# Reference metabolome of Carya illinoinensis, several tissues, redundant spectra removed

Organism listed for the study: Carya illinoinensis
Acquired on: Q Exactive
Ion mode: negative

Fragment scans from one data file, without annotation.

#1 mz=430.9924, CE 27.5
# STRONG (over 20%)
79.956, 96.959, 107.013, 151.003, 178.998, 271.024, 287.019, 300.027, 316.022, 317.030
# WEAK (up to 20%)
125.023, 153.019, 299.019, 315.015

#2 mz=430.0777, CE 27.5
# STRONG (over 20%)
61.987
# WEAK (up to 20%)
59.012, 315.087

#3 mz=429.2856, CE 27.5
# STRONG (over 20%)
59.013
# WEAK (up to 20%)
295.228

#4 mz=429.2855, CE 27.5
# STRONG (over 20%)
59.012
# WEAK (up to 20%)
295.227

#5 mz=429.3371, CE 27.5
# STRONG (over 20%)
429.337
# WEAK (up to 20%)
59.012

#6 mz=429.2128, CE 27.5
# STRONG (over 20%)
59.012
# WEAK (up to 20%)
71.012, 89.023, 101.023, 113.023, 119.034

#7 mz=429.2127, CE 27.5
# STRONG (over 20%)
59.012
# WEAK (up to 20%)
71.013, 89.023, 101.023, 119.034, 207.138, 397.056, 429.210

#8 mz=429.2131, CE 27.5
# STRONG (over 20%)
59.012, 71.013, 89.023
# WEAK (up to 20%)
85.028, 101.023, 113.023, 119.034, 134.036, 161.045, 179.055, 223.133, 267.123, 297.134

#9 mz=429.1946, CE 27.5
# STRONG (over 20%)
115.920
# WEAK (up to 20%)
99.925, 116.920, 116.928, 172.954, 429.194

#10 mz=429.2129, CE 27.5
# STRONG (over 20%)
59.012
# WEAK (up to 20%)
71.012, 89.023, 101.023, 113.023, 119.034, 134.036, 223.133, 267.124

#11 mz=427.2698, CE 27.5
# STRONG (over 20%)
59.013
# WEAK (up to 20%)
225.055, 293.213

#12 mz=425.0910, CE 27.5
# STRONG (over 20%)
96.959, 425.091
# WEAK (up to 20%)
79.956
